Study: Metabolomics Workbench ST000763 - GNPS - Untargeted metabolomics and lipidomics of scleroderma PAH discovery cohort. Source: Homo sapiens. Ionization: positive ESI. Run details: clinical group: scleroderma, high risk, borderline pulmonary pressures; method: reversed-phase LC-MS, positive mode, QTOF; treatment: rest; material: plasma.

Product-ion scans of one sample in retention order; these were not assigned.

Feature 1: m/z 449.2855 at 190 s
mz 59.0623; height 5.7
mz 104.9891; height 6.9
mz 367.2810; height 100.0
mz 389.2680; height 31.2

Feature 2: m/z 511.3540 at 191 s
mz 59.0635; height 21.6
mz 184.0795; height 2.0
mz 185.0785; height 0.7
mz 451.2632; height 1.0
mz 511.3540; height 100.0

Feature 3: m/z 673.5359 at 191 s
mz 329.2418; height 100.0
mz 367.2770; height 20.4
mz 389.2669; height 5.1
mz 613.4294; height 4.5
mz 613.5053; height 8.6
mz 631.5242; height 3.1
mz 673.5353; height 76.2

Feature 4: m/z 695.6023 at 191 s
mz 351.3082; height 100.0
mz 580.5352; height 10.9
mz 635.4514; height 6.7
mz 635.4853; height 4.0
mz 695.5962; height 32.8

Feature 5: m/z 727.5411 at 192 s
mz 309.2084; height 15.0
mz 323.2267; height 7.7
mz 383.2500; height 6.4
mz 443.2668; height 18.5
mz 607.4977; height 7.7
mz 667.5138; height 100.0
mz 727.5303; height 4.2

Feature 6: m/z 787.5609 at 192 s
mz 184.0735; height 5.3
mz 309.2133; height 10.6
mz 383.2455; height 5.5
mz 443.2610; height 100.0
mz 635.4887; height 4.0
mz 653.4945; height 8.0
mz 667.5206; height 8.1
mz 727.4686; height 12.0
mz 727.5366; height 21.7
mz 787.5523; height 50.6

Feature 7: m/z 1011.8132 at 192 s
mz 309.2153; height 4.8
mz 635.4961; height 9.3
mz 653.5053; height 4.2
mz 667.5201; height 100.0
mz 727.5125; height 4.7
mz 727.5474; height 15.8
mz 951.7222; height 9.6
mz 1011.8146; height 98.1

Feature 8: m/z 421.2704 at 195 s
mz 57.0762; height 4.1
mz 112.9999; height 33.9
mz 169.0251; height 100.0
mz 240.9845; height 8.4
mz 256.9716; height 5.8
mz 257.0038; height 30.4
mz 321.1406; height 4.9
mz 326.0542; height 22.8
mz 338.9632; height 6.7
mz 360.9076; height 3.4
mz 361.0591; height 13.7

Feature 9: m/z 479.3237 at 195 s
mz 59.0628; height 25.6
mz 88.1132; height 20.3
mz 89.0814; height 8.2
mz 479.3237; height 100.0

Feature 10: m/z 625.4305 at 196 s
mz 59.0653; height 2.8
mz 100.1192; height 3.6
mz 101.1046; height 2.6
mz 103.0897; height 1.0
mz 165.0862; height 2.0
mz 219.1725; height 1.3
mz 432.3816; height 8.6
mz 505.1854; height 1.2
mz 505.2156; height 4.6
mz 508.3898; height 2.3
mz 509.2048; height 5.8
mz 521.1858; height 6.7
mz 521.2112; height 16.1
mz 526.4093; height 5.9
mz 565.1685; height 3.7
mz 565.2037; height 2.5
mz 565.2473; height 14.7
mz 565.3557; height 22.5
mz 625.4346; height 100.0

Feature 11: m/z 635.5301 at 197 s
mz 59.0636; height 18.6
mz 88.1149; height 1.2
mz 100.1101; height 1.3
mz 100.1185; height 1.3
mz 101.1124; height 1.3
mz 143.1568; height 1.5
mz 337.2102; height 2.6
mz 355.2189; height 25.2
mz 513.2577; height 3.8
mz 575.2726; height 1.0
mz 575.3268; height 1.0
mz 575.3725; height 2.0
mz 575.4012; height 5.0
mz 635.5370; height 100.0

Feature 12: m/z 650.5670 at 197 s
mz 100.1125; height 21.9
mz 184.0714; height 1.1
mz 213.1161; height 1.8
mz 279.2429; height 1.4
mz 370.1880; height 6.2
mz 534.3257; height 2.9
mz 551.4040; height 1.9
mz 587.3957; height 2.0
mz 590.3423; height 6.0
mz 590.4073; height 4.0
mz 633.5324; height 3.1
mz 650.5696; height 100.0

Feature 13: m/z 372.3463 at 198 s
mz 88.1161; height 12.7
mz 98.1015; height 7.4
mz 100.1158; height 17.2
mz 116.1084; height 23.5
mz 297.2826; height 4.7
mz 337.3021; height 5.0
mz 355.1125; height 100.0
mz 372.3478; height 98.7

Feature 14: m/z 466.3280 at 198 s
mz 74.0982; height 9.8
mz 88.1182; height 2.6
mz 100.1114; height 6.8
mz 169.0222; height 5.9
mz 208.0236; height 7.9
mz 393.0741; height 5.4
mz 406.0345; height 24.8
mz 406.2321; height 11.0
mz 406.2464; height 8.3
mz 431.0797; height 25.6
mz 448.3946; height 24.2
mz 449.1146; height 5.8
mz 449.1302; height 11.6
mz 449.3877; height 20.3
mz 466.3266; height 100.0

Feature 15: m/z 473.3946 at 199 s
mz 59.0622; height 7.2
mz 59.0695; height 15.5
mz 88.0771; height 10.1
mz 88.1115; height 4.0
mz 119.0920; height 4.7
mz 353.2435; height 20.2
mz 413.2619; height 98.5
mz 473.3954; height 100.0

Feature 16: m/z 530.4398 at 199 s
mz 88.1122; height 5.8
mz 100.1144; height 100.0
mz 114.1015; height 3.7
mz 115.0900; height 6.6
mz 323.2378; height 3.7
mz 351.2003; height 11.5
mz 393.2742; height 12.2
mz 470.2051; height 8.9
mz 470.2816; height 17.8
mz 470.2952; height 8.9

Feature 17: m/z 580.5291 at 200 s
mz 83.0872; height 5.6
mz 88.1129; height 6.8
mz 100.1136; height 100.0
mz 184.0742; height 16.1
mz 445.3901; height 8.1
mz 481.4253; height 10.1
mz 509.4054; height 5.2
mz 520.2214; height 3.9
mz 520.3453; height 10.9
mz 524.3690; height 16.7
mz 527.4330; height 6.6
mz 527.4573; height 4.4
mz 544.4709; height 4.0
mz 545.4568; height 3.1
mz 545.4808; height 6.7
mz 562.4858; height 24.6
mz 563.2373; height 4.1
mz 563.4366; height 6.8
mz 563.4619; height 8.2
mz 578.6644; height 5.5

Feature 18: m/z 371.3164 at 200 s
mz 59.0627; height 24.7
mz 71.0837; height 16.7
mz 88.1189; height 9.3
mz 100.1097; height 3.7
mz 101.0600; height 18.6
mz 111.0483; height 35.2
mz 129.0564; height 36.1
mz 140.0648; height 11.7
mz 147.0627; height 4.5
mz 241.1709; height 38.4
mz 267.0026; height 4.0
mz 284.2917; height 12.5
mz 371.3121; height 100.0

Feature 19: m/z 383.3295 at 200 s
mz 81.0804; height 2.5
mz 88.0748; height 2.9
mz 100.1150; height 14.5
mz 101.1089; height 2.1
mz 172.9783; height 8.5
mz 198.1219; height 4.8
mz 284.2881; height 5.7
mz 323.2251; height 44.5
mz 323.2482; height 3.7
mz 383.3308; height 100.0

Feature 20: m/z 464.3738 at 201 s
mz 74.0971; height 82.7
mz 100.1080; height 18.3
mz 100.1158; height 6.1
mz 207.0482; height 13.1
mz 223.0667; height 100.0
mz 341.0311; height 22.5
mz 343.9696; height 45.2
mz 381.2194; height 11.9
mz 429.1247; height 50.4
mz 447.1286; height 12.9
mz 447.2809; height 38.6

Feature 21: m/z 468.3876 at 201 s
mz 100.1038; height 5.7
mz 100.1124; height 8.5
mz 133.0882; height 16.3
mz 283.1655; height 6.3
mz 283.1762; height 17.4
mz 349.2346; height 14.1
mz 349.2525; height 3.5
mz 381.1973; height 3.7
mz 405.3752; height 11.4
mz 408.1991; height 11.4
mz 408.2712; height 20.7
mz 433.4042; height 100.0
mz 451.4081; height 8.0
mz 468.3853; height 53.0

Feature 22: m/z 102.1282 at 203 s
mz 58.0676; height 8.1
mz 60.0474; height 76.1
mz 60.0839; height 12.1
mz 74.0996; height 5.2
mz 102.1298; height 100.0

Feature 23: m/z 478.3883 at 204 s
mz 88.0765; height 45.8
mz 88.1135; height 100.0
mz 391.2875; height 12.5
mz 450.2131; height 11.2
mz 478.3844; height 74.0

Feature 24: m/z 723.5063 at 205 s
mz 59.0648; height 0.7
mz 100.1123; height 15.0
mz 539.2548; height 2.0
mz 663.4189; height 6.8
mz 723.4990; height 100.0

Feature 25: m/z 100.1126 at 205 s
mz 53.0425; height 4.4
mz 55.0578; height 100.0
mz 83.0882; height 69.7
mz 100.1148; height 61.8

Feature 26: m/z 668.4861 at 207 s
mz 83.0812; height 1.6
mz 88.0752; height 0.8
mz 100.1140; height 5.0
mz 119.0893; height 3.5
mz 417.2966; height 1.2
mz 569.3807; height 13.6
mz 606.2798; height 1.4
mz 608.2814; height 2.1
mz 632.3724; height 2.9
mz 651.3265; height 5.9
mz 651.3618; height 5.1
mz 651.3796; height 1.5
mz 668.4881; height 100.0

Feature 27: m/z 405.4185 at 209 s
mz 59.0626; height 3.6
mz 59.0738; height 2.2
mz 100.1169; height 2.2
mz 184.0721; height 2.9
mz 237.2384; height 7.8
mz 306.1847; height 3.8
mz 322.2061; height 1.9
mz 405.4186; height 100.0

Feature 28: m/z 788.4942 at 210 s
mz 59.0618; height 22.4
mz 184.0740; height 100.0
mz 185.0749; height 30.5
mz 659.4340; height 17.3
mz 671.3629; height 29.1
mz 726.3688; height 42.3
mz 726.4943; height 24.2
mz 728.3272; height 18.2
mz 728.3474; height 20.2
mz 728.4358; height 12.1
mz 744.4304; height 30.6
mz 770.5452; height 24.9

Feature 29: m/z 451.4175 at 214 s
mz 59.0647; height 100.0
mz 60.0675; height 29.4
mz 100.1118; height 19.0
mz 219.1317; height 56.2
mz 433.2049; height 79.0
mz 433.4444; height 19.7
mz 434.1749; height 39.5

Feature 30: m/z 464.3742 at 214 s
mz 74.0993; height 36.0
mz 100.1139; height 2.7
mz 147.0625; height 6.4
mz 165.0901; height 86.9
mz 181.0312; height 25.0
mz 341.0101; height 53.9
mz 365.2207; height 5.1
mz 429.0810; height 11.0
mz 429.0961; height 22.0
mz 429.3729; height 63.2
mz 447.2740; height 36.5
mz 447.2947; height 82.5
mz 464.3798; height 100.0
